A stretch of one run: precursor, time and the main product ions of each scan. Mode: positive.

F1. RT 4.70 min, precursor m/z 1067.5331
1067.5312 8, 1050.5243 13, 1049.5216 19,
1014.5040 17, 1013.5007 26, 996.4920 5,
995.4897 9, 984.4941 11, 983.4907 20,
905.4797 6, 848.4214 7, 818.4103 6,
737.3793 9, 736.3762 36, 735.3735 75,
571.2952 6, 570.2922 17, 524.2595 7,
523.2552 24, 505.2452 6, 494.2477 7,
493.2462 24, 492.2524 26, 491.2499 100,
471.2241 12, 327.1729 5, 326.1699 30,
315.1533 6, 297.1436 6, 279.1323 23,
265.1532 6, 261.1219 12, 251.1370 7,
249.1223 13, 245.1265 7, 227.1009 23

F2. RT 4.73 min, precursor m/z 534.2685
523.2571 15, 495.2616 8, 493.2430 20,
472.2267 11, 471.2234 31, 443.2269 9,
358.1732 9, 346.1751 11, 326.1700 10,
315.1519 19, 297.1430 48, 287.1583 15,
280.1364 9, 279.1331 45, 269.1482 31,
265.1519 15, 261.1223 29, 251.1378 22,
249.1209 45, 245.1264 41, 234.1313 11,
227.1009 56, 223.1425 24, 221.1267 25,
217.1312 44, 216.1215 24, 199.1075 23,
198.1121 12, 188.0904 10, 180.1008 15,
166.0857 60, 150.0912 11, 121.0853 12,
120.0820 100, 72.0856 22, 70.0706 21

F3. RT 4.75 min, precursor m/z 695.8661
668.8544 20, 663.4045 23, 662.3973 80,
660.3397 27, 564.8102 15, 564.3145 15,
549.3522 16, 548.3564 44, 438.2401 15,
436.2708 23, 435.2694 66, 404.2199 17,
357.1739 21, 340.1542 14, 326.2048 20,
324.1884 20, 323.1839 20, 322.1850 100,
319.1278 46, 291.1318 47, 289.1159 17,
279.1270 17, 263.1383 21, 261.1215 31,
253.1593 18, 245.1076 18, 244.0917 38,
229.1493 16, 228.1337 29, 227.1011 31,
220.0598 79, 195.1107 15, 192.0648 78,
183.1146 39, 120.0807 15, 86.0993 59

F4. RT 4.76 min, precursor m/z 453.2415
443.2296 4, 415.2324 4, 387.2390 4,
374.1701 6, 342.1794 5, 327.1723 4,
326.1701 17, 316.1639 5, 298.1714 6,
280.1630 4, 268.1642 10, 265.1522 5,
246.1290 8, 245.1269 41, 228.1037 9,
227.1011 60, 218.1347 8, 217.1323 62,
201.1225 4, 200.1095 4, 199.1064 35,
183.1119 4, 171.1117 11, 169.0963 7,
167.0888 6, 166.0855 48, 149.0588 3,
143.1182 14, 141.1021 6, 131.0500 4,
121.0847 8, 120.0817 100, 103.0566 5,
102.0568 4, 72.0857 14, 70.0704 18

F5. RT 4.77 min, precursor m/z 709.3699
707.8582 15, 707.3564 39, 706.8564 43,
648.3406 6, 633.8200 8, 633.3174 15,
618.3313 7, 584.3271 36, 583.3245 81,
555.3269 11, 476.2260 10, 475.2219 47,
472.2911 13, 456.2676 13, 455.2641 40,
427.2697 12, 343.1823 14, 342.1797 38,
327.1729 9, 326.1691 45, 315.1961 8,
307.1646 16, 298.1768 12, 279.1700 10,
249.1250 17, 245.1276 7, 242.1484 7,
228.1051 13, 227.1012 100, 217.1302 8,
216.1242 10, 199.1064 39, 150.0588 12,
120.0819 19, 101.0723 9, 86.1000 14

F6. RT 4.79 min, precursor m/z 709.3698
707.3572 13, 706.8606 20, 648.3480 7,
585.3303 9, 584.3271 29, 583.3238 83,
555.3259 12, 476.2247 12, 475.2210 52,
472.2920 14, 456.2686 13, 455.2651 40,
427.2734 10, 343.1834 11, 342.1791 35,
327.1714 7, 326.1696 51, 325.1747 10,
315.1935 10, 307.1629 23, 298.1749 6,
297.1834 8, 279.1696 14, 249.1251 20,
242.1476 9, 234.1319 7, 228.1030 10,
227.1012 100, 226.1162 6, 216.1255 13,
199.1063 35, 150.0593 8, 129.1036 11,
120.0812 21, 101.0740 11, 86.0998 16

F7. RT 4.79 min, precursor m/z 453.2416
450.2919 5, 443.2307 4, 425.2340 5,
415.2325 5, 386.1512 5, 326.1685 10,
322.1194 8, 314.1151 5, 298.1833 6,
298.1365 5, 288.1669 4, 270.1892 5,
268.1629 12, 265.1548 6, 246.1282 6,
245.1268 47, 228.1043 8, 227.1014 62,
218.1354 7, 217.1328 79, 201.1192 6,
199.1071 31, 197.1272 6, 195.1116 4,
171.1120 9, 169.0947 7, 166.0853 42,
143.1194 21, 141.1022 11, 136.0753 5,
129.1027 14, 121.0837 11, 120.0820 100,
84.0853 7, 72.0856 22, 70.0708 27

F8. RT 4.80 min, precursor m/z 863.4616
776.4312 3, 759.4223 1, 758.4174 2,
707.3779 2, 656.3434 2, 655.3424 4,
615.2745 2, 610.3456 2, 609.3412 4,
576.3116 2, 560.3083 1, 463.2546 3,
412.2179 2, 399.2041 2, 394.2070 1,
384.2266 1, 366.2173 2, 365.2174 7,
337.2223 7, 301.1922 2, 300.1905 10,
299.1327 3, 281.1225 4, 252.1325 1,
246.1322 2, 245.1301 15, 244.1275 100,
227.1003 5, 226.1170 2, 212.1011 2,
201.1221 9, 183.1487 1, 173.1271 3,
147.0766 12, 130.0506 2, 70.0705 1

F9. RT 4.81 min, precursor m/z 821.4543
821.4518 13, 791.4431 10, 739.4133 5,
738.9120 5, 738.4078 5, 737.9033 11,
737.4043 43, 736.9015 81, 736.3996 100,
728.8865 6, 728.3888 11, 727.8890 14,
663.4037 4, 662.3983 11, 653.8597 10,
624.3376 7, 567.3150 7, 548.3587 6,
525.2684 7, 455.2315 6, 454.2296 25,
435.2711 7, 426.2315 6, 357.1757 7,
356.1619 11, 355.1606 49, 327.1634 5,
322.1862 16, 258.1071 8, 227.1195 6,
226.1174 69, 198.1225 17, 143.1180 15,
115.0877 12, 86.0988 4, 70.0700 10

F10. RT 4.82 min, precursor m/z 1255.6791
1255.6771 100, 1108.6360 3, 1107.6248 6,
1106.6271 10, 1060.5444 6, 1059.5461 22,
1058.5464 55, 1057.5425 92, 909.4877 3,
908.4921 5, 809.4214 4, 783.4689 7,
782.4672 31, 781.4623 68, 753.4652 3,
716.3699 3, 683.4026 3, 682.3961 7,
654.4058 4, 653.4037 8, 604.2845 4,
603.2819 15, 585.3291 4, 585.2694 5,
584.3278 14, 583.3254 47, 555.3340 5,
486.2729 3, 476.2263 5, 475.2226 15,
472.2969 4, 456.2687 4, 455.2660 13,
342.1814 10, 326.1673 3, 227.1010 4

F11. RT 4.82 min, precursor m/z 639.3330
625.2585 4, 583.3222 3, 541.7672 8,
541.2650 24, 540.7659 51, 540.2632 100,
508.2505 3, 497.1970 6, 492.7391 4,
492.2398 11, 491.7367 19, 474.7443 3,
465.7387 3, 451.7377 4, 416.7000 2,
416.2034 4, 279.1319 8, 271.1089 2,
245.1266 6, 226.1481 3, 226.1155 6,
217.1313 9, 201.1206 3, 199.1424 16,
195.1105 4, 172.1518 3, 171.1478 28,
150.0583 9, 136.0751 6, 129.1031 10,
126.0554 3, 120.0816 5, 98.0615 3,
86.0993 3, 72.0855 5, 70.0701 20

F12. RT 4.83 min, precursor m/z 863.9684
811.4600 4, 810.4546 3, 776.4243 3,
758.4274 2, 707.3802 3, 656.3409 3,
655.3516 4, 610.3423 2, 609.3350 3,
576.3189 3, 463.2547 2, 412.2160 2,
394.2101 5, 366.2213 3, 365.2172 8,
355.1656 3, 337.2222 10, 326.2055 3,
319.1623 2, 300.1895 10, 299.1364 4,
281.1194 2, 245.1306 15, 244.1270 100,
235.1428 3, 227.1020 4, 226.1542 2,
226.1169 4, 217.1316 3, 201.1199 6,
147.0766 13, 136.0744 4, 130.0508 2,
129.1027 3, 86.1003 3, 70.0702 3

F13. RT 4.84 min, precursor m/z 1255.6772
1255.6777 100, 1107.6287 7, 1106.6318 12,
1060.5533 8, 1059.5496 31, 1058.5439 65,
1057.5417 99, 1008.5682 3, 909.4856 3,
908.4882 9, 809.4216 5, 783.4711 12,
782.4665 37, 781.4628 73, 716.3665 5,
682.4003 6, 654.4034 7, 653.4034 8,
604.2832 4, 603.2829 17, 585.3369 4,
585.2747 3, 584.3276 19, 583.3240 52,
555.3325 5, 540.3198 3, 486.2695 3,
475.2232 14, 472.2885 5, 456.2750 3,
455.2630 18, 409.2020 4, 342.1773 7,
326.1652 4, 314.1865 3, 227.0981 4

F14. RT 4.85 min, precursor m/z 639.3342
541.2629 39, 540.7652 62, 540.2627 100,
492.2418 15, 491.7364 12, 389.1798 20,
283.1649 18, 280.1330 21, 279.1316 55,
272.1105 11, 266.1198 9, 264.1367 9,
256.1393 16, 235.1414 18, 230.1433 9,
227.1024 10, 226.1575 15, 226.1164 36,
212.1343 10, 199.1386 9, 198.1223 14,
173.1297 9, 171.1495 40, 167.1184 9,
159.0908 12, 157.1321 13, 150.0583 10,
136.0771 33, 129.1028 64, 120.0821 12,
115.0891 11, 110.0715 13, 86.0990 27,
84.0859 10, 72.0844 9, 70.0700 26

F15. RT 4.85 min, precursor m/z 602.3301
550.3314 21, 490.2704 17, 472.2550 31,
470.3011 15, 442.2458 23, 405.7282 14,
377.1810 25, 376.1969 13, 371.1841 13,
359.1720 17, 349.1857 20, 343.1639 14,
341.1586 14, 331.1765 15, 329.1554 18,
324.2263 16, 313.1598 13, 301.1651 16,
293.1595 13, 261.1603 12, 260.1584 55,
256.1432 13, 251.1473 20, 235.1397 15,
234.1230 33, 211.1422 44, 183.1487 28,
147.0763 100, 136.0761 36, 130.0502 56,
129.1030 39, 120.0819 37, 110.0727 15,
101.0739 13, 86.0998 44, 70.0706 31

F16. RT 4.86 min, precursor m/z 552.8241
529.3459 9, 515.3745 6, 514.3707 18,
511.3342 3, 402.2893 5, 401.2864 20,
384.2594 4, 371.1913 16, 353.1801 8,
334.1741 7, 289.2061 3, 288.2010 23,
271.1752 13, 258.1065 16, 253.1638 9,
249.1576 5, 243.1322 12, 242.1485 5,
240.0957 9, 222.0932 5, 221.0903 32,
215.1376 12, 214.1540 8, 199.1794 4,
197.1279 4, 194.0993 13, 193.0959 100,
175.1179 7, 147.0758 4, 137.0789 8,
136.0759 88, 129.0664 5, 102.0572 4,
101.0729 5, 86.0999 29, 84.0484 4

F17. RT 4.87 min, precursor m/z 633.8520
607.3362 17, 606.8358 19, 592.8333 7,
592.3325 19, 591.8309 28, 514.3716 21,
442.1960 7, 412.1844 9, 401.2868 22,
371.1916 18, 347.1230 14, 329.1115 29,
320.1300 10, 319.1278 50, 311.1011 19,
302.1206 13, 301.1163 62, 299.1009 43,
288.2018 22, 283.1077 14, 272.1092 16,
271.1746 11, 271.1064 100, 258.1065 10,
253.1637 6, 243.1312 10, 242.1479 7,
221.0899 8, 195.0751 9, 193.0959 14,
174.0749 6, 140.0711 7, 138.0551 7,
136.0757 27, 101.0721 6, 86.1000 15

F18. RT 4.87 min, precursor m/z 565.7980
563.8148 31, 507.7758 13, 507.2733 25,
491.2489 12, 472.2271 8, 471.2268 26,
470.2407 31, 443.2288 5, 442.2476 7,
425.2197 6, 396.2186 5, 326.1699 21,
323.1736 8, 298.1767 6, 268.1646 6,
265.1529 16, 245.1270 28, 228.1071 5,
227.1012 60, 226.1171 100, 217.1312 28,
201.1221 7, 199.1072 25, 198.1224 16,
193.0961 6, 171.1133 7, 166.0855 63,
143.1176 28, 136.0766 14, 129.1023 6,
121.0855 6, 120.0818 68, 115.0885 19,
86.1000 12, 72.0863 10, 70.0704 18

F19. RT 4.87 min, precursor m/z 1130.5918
1130.5928 100, 1127.6403 7, 1126.6210 3,
966.5142 6, 965.5107 14, 962.4974 8,
961.4955 24, 960.4877 43, 740.3995 3,
737.3849 10, 736.3799 30, 735.3743 64,
696.3373 4, 642.3516 4, 641.3479 9,
640.3466 36, 612.3508 6, 571.3008 3,
570.2938 16, 493.2726 6, 492.2542 12,
491.2499 42, 473.2392 5, 471.2330 12,
470.2404 29, 442.2442 5, 415.2346 6,
396.2177 7, 326.1689 26, 323.1707 5,
285.1897 5, 265.1566 3, 245.1262 4,
227.1017 13, 226.1168 38, 198.1212 5

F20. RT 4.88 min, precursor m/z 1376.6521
1376.6558 19, 1360.6422 6, 1359.6488 7,
1358.6432 10, 1324.6365 4, 1323.6282 11,
1322.6166 14, 1196.5941 4, 1162.5752 6,
1161.5773 19, 1160.5646 25, 1142.5614 6,
1130.5560 8, 1052.5673 5, 995.4958 8,
807.4142 12, 806.4141 21, 737.3795 8,
736.3767 33, 735.3753 100, 671.3268 9,
670.3251 25, 641.3251 5, 640.3194 5,
571.2991 5, 570.2901 11, 542.2792 4,
492.2523 13, 491.2507 36, 471.2238 5,
426.2011 13, 355.1647 6, 327.1704 8,
326.1686 13, 245.1265 4, 227.1003 6

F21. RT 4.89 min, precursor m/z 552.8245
529.3452 9, 515.3738 5, 514.3711 16,
402.2900 4, 401.2858 20, 384.2609 3,
372.1938 3, 371.1909 14, 353.1798 6,
334.1744 7, 288.2016 22, 271.1757 13,
258.1068 16, 253.1639 7, 249.1581 4,
243.1325 12, 242.1479 5, 240.0966 10,
222.0932 4, 221.0903 31, 215.1380 12,
214.1544 7, 199.1791 4, 197.1268 5,
194.0992 10, 193.0957 100, 175.1178 7,
147.0766 4, 137.0795 8, 136.0759 85,
129.0669 4, 112.0889 4, 102.0570 4,
101.0726 6, 86.1000 31, 84.0479 4

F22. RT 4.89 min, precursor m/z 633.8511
607.3371 16, 606.8345 19, 592.3278 21,
591.8289 30, 514.3704 15, 471.2242 28,
444.2103 18, 426.2020 29, 401.2838 25,
371.1912 17, 355.1627 15, 347.1215 15,
345.1815 15, 329.1106 31, 327.1718 31,
326.1711 17, 319.1266 53, 311.1002 20,
301.1163 48, 299.0996 33, 297.1578 19,
288.2001 27, 279.1338 15, 272.1088 21,
271.1053 100, 247.1424 15, 245.1259 19,
228.1047 16, 227.1008 52, 223.1063 63,
199.1063 17, 193.0964 19, 136.0770 31,
129.1020 20, 120.0813 98, 86.0999 20

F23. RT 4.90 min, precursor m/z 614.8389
567.2770 21, 549.3558 10, 548.3633 9,
445.2597 9, 438.2371 11, 436.2726 15,
435.2697 48, 409.1714 10, 401.2852 11,
393.2146 25, 358.1362 12, 357.1762 18,
355.1583 9, 339.1653 16, 324.1908 23,
323.1926 10, 322.1861 76, 305.1585 26,
296.1946 10, 288.2035 12, 279.1319 15,
253.1626 13, 244.0911 49, 228.1326 54,
226.1137 10, 226.0817 21, 216.0969 16,
211.1050 23, 200.1367 20, 183.1112 75,
175.1194 14, 136.0741 19, 129.1025 24,
120.0819 22, 110.0729 12, 86.0996 100

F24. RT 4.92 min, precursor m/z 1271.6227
1271.6167 19, 1254.6143 11, 1253.6097 18,
1219.5946 7, 1218.5986 15, 1217.5894 26,
1188.5808 7, 1187.5731 7, 995.4881 10,
864.4354 15, 863.4354 24, 794.4008 13,
793.3987 43, 792.3948 100, 718.3692 7,
717.3619 12, 671.3303 9, 670.3264 25,
642.3282 7, 641.3284 13, 640.3146 10,
571.2945 11, 570.2943 32, 549.2747 20,
548.2729 68, 542.2952 7, 473.2379 11,
471.2237 17, 427.2063 7, 426.2007 27,
396.1913 13, 355.1642 15, 327.1705 17,
326.1692 32, 245.1268 6, 227.1017 12

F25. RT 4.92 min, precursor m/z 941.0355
941.0343 78, 939.0519 46, 932.5287 37,
932.0247 75, 931.5260 52, 922.5173 26,
914.5176 44, 914.0199 85, 913.5126 71,
899.0148 39, 898.5184 37, 731.4561 42,
730.9570 34, 545.2280 32, 442.3094 26,
441.3064 74, 420.1603 29, 402.1524 23,
384.1396 78, 367.1226 34, 366.1277 100,
349.1077 25, 348.1174 85, 341.1673 23,
338.1326 72, 336.1169 61, 331.0916 51,
324.2274 26, 319.0919 24, 308.1215 51,
231.1677 75, 211.1414 42, 197.1266 30,
183.1475 29, 169.1322 49, 86.0999 37

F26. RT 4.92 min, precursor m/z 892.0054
892.0050 45, 889.9776 7, 826.9553 7,
799.4770 7, 746.4387 6, 745.9371 6,
731.3832 7, 730.3840 11, 682.4295 7,
681.9217 13, 681.4190 19, 618.2966 6,
617.2941 11, 510.8021 6, 489.2366 7,
422.1756 8, 421.1717 49, 404.1463 12,
393.2215 6, 343.2415 8, 342.2379 39,
326.1711 6, 310.2122 11, 293.1300 12,
292.1275 100, 275.1014 19, 264.1322 6,
258.1086 15, 211.1427 25, 197.1255 20,
183.1494 21, 181.0956 52, 169.1330 24,
137.0771 7, 136.0759 70, 135.0027 6

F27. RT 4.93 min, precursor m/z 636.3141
542.2874 7, 542.2618 7, 472.2257 7,
471.2233 28, 444.2102 13, 427.2036 7,
426.2021 20, 396.1933 13, 389.1772 7,
373.1768 8, 355.1647 11, 345.1778 17,
328.1705 8, 327.1700 27, 326.1689 15,
297.1585 11, 282.1310 8, 279.1332 12,
264.1215 10, 247.1402 9, 246.1272 8,
245.1272 18, 228.1029 12, 227.1008 46,
226.1176 8, 223.1059 48, 219.1462 10,
217.1324 21, 199.1064 15, 169.0962 7,
136.0754 11, 129.1026 19, 120.0818 100,
86.1004 11, 72.0866 9, 70.0706 16

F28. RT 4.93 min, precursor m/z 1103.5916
1103.5912 20, 1095.0880 13, 1094.6725 14,
1094.5857 20, 1094.0829 13, 1077.0750 16,
1076.5753 20, 1076.0757 17, 996.5567 27,
996.0504 70, 995.5504 92, 995.0492 100,
986.5449 17, 986.0410 18, 981.0418 21,
980.5463 26, 980.0444 35, 936.5073 18,
880.4669 13, 879.9677 13, 838.4052 13,
730.9535 14, 725.3235 12, 530.1954 22,
529.1938 62, 511.1830 24, 499.1822 40,
441.3071 38, 400.1490 40, 382.1381 19,
372.1541 15, 370.1403 34, 289.1170 12,
276.0970 12, 231.1691 21, 211.1427 15

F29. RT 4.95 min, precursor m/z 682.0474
654.3745 11, 547.2070 20, 530.1959 20,
529.1945 65, 511.1850 26, 510.8045 11,
501.1971 11, 500.1879 14, 499.1843 53,
418.1614 20, 401.1528 11, 400.1507 42,
382.1407 29, 372.1559 30, 371.1423 13,
370.1396 52, 342.1447 36, 307.1287 20,
292.1293 16, 289.1177 36, 280.1174 34,
276.0980 24, 259.1071 34, 232.1716 15,
231.1692 100, 211.1426 25, 197.1289 18,
183.1487 37, 169.1337 24, 136.0767 23,
118.0873 15, 86.1003 68, 70.0703 28

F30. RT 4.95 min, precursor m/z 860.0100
860.0098 86, 851.5031 22, 851.0056 40,
850.5051 55, 810.4601 19, 744.4332 20,
731.4604 49, 730.9544 39, 616.8789 18,
616.3719 24, 615.8751 47, 567.3168 29,
559.3315 29, 454.2293 27, 441.3087 50,
437.2056 44, 436.2161 18, 409.2084 33,
355.1576 28, 338.1354 32, 324.2277 18,
310.2110 36, 258.1073 100, 241.0813 26,
240.0984 46, 231.1696 69, 230.1122 80,
213.0866 26, 212.1025 55, 211.1431 37,
197.1275 70, 195.0751 19, 183.1504 21,
169.1333 94, 86.0994 22, 70.0707 29

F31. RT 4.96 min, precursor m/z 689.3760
677.7023 25, 677.3701 40, 677.0317 28,
672.0335 20, 671.6984 37, 671.3641 54,
671.0295 39, 666.6808 18, 666.3450 17,
665.3580 17, 662.0270 34, 661.6954 82,
661.3604 100, 661.0256 90, 499.1853 22,
400.1509 19, 382.1400 20, 372.1551 17,
370.1396 42, 342.1445 43, 307.1295 28,
289.1181 29, 280.1162 42, 276.0969 22,
259.1068 59, 231.1696 25, 197.1273 21,
183.1478 19, 181.0969 19, 169.1334 33,
147.0442 18, 136.0764 57, 129.1025 17,
107.0517 34, 86.1007 28, 70.0704 23

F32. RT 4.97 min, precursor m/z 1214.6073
1214.6056 15, 1198.6012 5, 1197.5983 13,
1196.5958 16, 1162.5822 6, 1161.5775 17,
1160.5750 23, 1131.5662 5, 1130.5637 8,
995.4963 6, 807.4187 11, 806.4149 24,
737.3822 12, 736.3802 44, 735.3769 100,
671.3318 9, 670.3286 21, 642.3337 7,
641.3284 8, 640.3180 9, 571.2986 8,
570.2959 22, 493.2556 5, 492.2556 18,
491.2524 66, 473.2403 5, 471.2256 15,
444.2157 5, 427.2077 6, 426.2041 21,
396.1928 10, 355.1657 10, 327.1715 12,
326.1709 21, 245.1281 6, 227.1024 13

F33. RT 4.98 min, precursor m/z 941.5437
941.5434 100, 883.5053 9, 883.0034 16,
882.5021 16, 826.9622 8, 826.4613 17,
825.9602 18, 795.4797 7, 787.4048 9,
731.4587 15, 731.3855 9, 730.9584 17,
730.3826 22, 672.4169 7, 617.2973 14,
616.3761 9, 615.8752 12, 442.3115 7,
441.3085 29, 422.1763 14, 421.1730 62,
404.1471 7, 324.2284 10, 310.2123 10,
293.1319 14, 292.1288 85, 275.1026 16,
264.1341 7, 258.1080 12, 231.1697 19,
211.1438 18, 197.1281 16, 183.1490 11,
181.0971 30, 169.1338 17, 136.0766 48

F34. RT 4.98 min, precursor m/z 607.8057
542.2623 13, 472.2283 12, 471.2251 45,
462.2252 10, 445.2189 10, 444.2154 27,
427.2073 14, 426.2041 53, 408.1930 10,
397.1964 10, 396.1924 34, 374.1752 10,
373.1759 18, 363.1917 12, 355.1658 31,
345.1815 34, 328.1737 13, 327.1707 62,
326.1673 16, 325.1544 18, 316.1656 11,
298.1682 10, 297.1601 33, 282.1326 18,
265.1539 29, 264.1229 29, 245.1281 42,
228.1032 25, 227.1019 100, 217.1328 40,
199.1075 36, 169.0977 12, 166.0864 47,
120.0822 56, 72.0861 20, 70.0707 21

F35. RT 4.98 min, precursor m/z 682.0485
547.2084 23, 530.1990 22, 529.1953 52,
511.1837 30, 501.1996 17, 500.1886 21,
499.1842 54, 418.1602 26, 401.1538 14,
400.1535 44, 390.1651 17, 383.1425 15,
382.1426 39, 372.1547 35, 370.1397 39,
355.1592 14, 342.1443 45, 307.1271 21,
294.1083 17, 292.1285 17, 289.1185 34,
280.1184 36, 276.0991 35, 259.1077 43,
246.1113 18, 244.0966 22, 232.1725 19,
231.1698 98, 211.1423 26, 197.1278 26,
183.1498 47, 169.1333 55, 136.0773 20,
118.0890 18, 86.1003 100, 70.0709 48

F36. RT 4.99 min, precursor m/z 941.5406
941.5399 89, 883.5008 8, 883.0004 15,
882.4991 16, 826.9598 8, 826.4584 16,
825.9561 17, 787.4028 10, 731.4575 14,
731.3832 9, 730.9557 17, 730.3795 22,
617.2941 14, 616.3737 9, 615.8728 14,
559.3293 8, 442.3093 8, 441.3067 31,
422.1747 15, 421.1713 67, 404.1451 9,
324.2271 11, 310.2113 12, 293.1309 15,
292.1277 100, 275.1013 19, 264.1328 8,
258.1071 14, 231.1691 22, 211.1426 22,
197.1275 21, 183.1483 14, 181.0965 39,
169.1330 22, 136.0761 60, 86.1001 8

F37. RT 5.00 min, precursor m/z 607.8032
542.2612 13, 472.2257 14, 471.2237 47,
462.2232 14, 444.2143 39, 443.2269 10,
427.2045 14, 426.2017 42, 408.1913 14,
396.1914 26, 374.1742 11, 373.1751 21,
363.1902 12, 355.1638 29, 346.1834 11,
345.1801 47, 337.1548 10, 328.1723 13,
327.1694 51, 326.1679 15, 325.1535 16,
316.1639 12, 297.1581 24, 282.1313 14,
265.1530 29, 264.1215 26, 245.1269 45,
228.1024 26, 227.1011 100, 217.1322 44,
199.1069 41, 169.0961 11, 166.0853 47,
120.0819 58, 72.0856 18, 70.0705 22

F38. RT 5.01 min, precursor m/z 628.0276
609.2687 6, 608.7662 9, 584.7555 8,
546.2523 8, 545.7514 16, 472.2150 10,
462.6945 7, 453.6896 6, 422.1744 7,
421.1714 26, 420.6850 6, 413.6771 7,
404.1443 6, 400.1823 6, 399.6770 13,
338.1349 6, 293.1304 9, 292.1282 52,
275.1010 16, 264.1304 8, 258.1066 10,
231.1684 30, 227.1011 6, 211.1428 7,
197.1276 15, 183.1484 17, 182.0984 6,
181.0962 48, 169.1327 29, 155.0821 6,
137.0789 8, 136.0759 100, 120.0819 14,
118.0878 6, 86.0999 35, 70.0708 19

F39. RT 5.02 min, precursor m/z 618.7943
601.2850 9, 600.7836 13, 592.2779 5,
591.7777 7, 577.2737 8, 576.7708 11,
558.0171 33, 541.0078 10, 540.0059 100,
478.9859 5, 477.9884 35, 475.9944 22,
457.9830 7, 455.9868 21, 415.9720 14,
413.9761 16, 393.9699 25, 373.9652 5,
373.1758 6, 351.9603 7, 346.1835 8,
345.1794 36, 331.9516 14, 327.1678 9,
297.1574 12, 290.9263 5, 289.9422 6,
269.9349 5, 264.1220 13, 246.1113 10,
230.1155 5, 228.1004 6, 227.1006 7,
198.1105 17, 166.0856 7, 120.0817 13

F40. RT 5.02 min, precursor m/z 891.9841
809.4241 18, 726.4228 31, 725.4193 99,
708.4117 23, 707.4097 44, 682.3957 10,
627.3567 10, 626.3539 34, 608.3418 19,
603.2773 10, 584.3268 28, 583.3241 94,
555.3289 12, 527.2831 18, 496.3154 20,
476.2237 17, 475.2215 76, 472.2911 15,
455.2642 21, 430.2296 10, 397.2420 16,
396.2669 10, 395.2646 31, 342.1809 13,
331.1609 34, 327.1699 11, 326.1698 45,
298.1755 17, 296.1958 49, 249.1242 23,
245.1236 9, 230.1117 40, 227.1009 100,
199.1058 29, 197.1254 25, 169.1319 15

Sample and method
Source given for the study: food metagenome
Acquired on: maXis
Sample: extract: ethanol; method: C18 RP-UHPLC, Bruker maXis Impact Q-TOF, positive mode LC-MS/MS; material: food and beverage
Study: Global Foodomics dataset 3500
Tags: food
MassIVE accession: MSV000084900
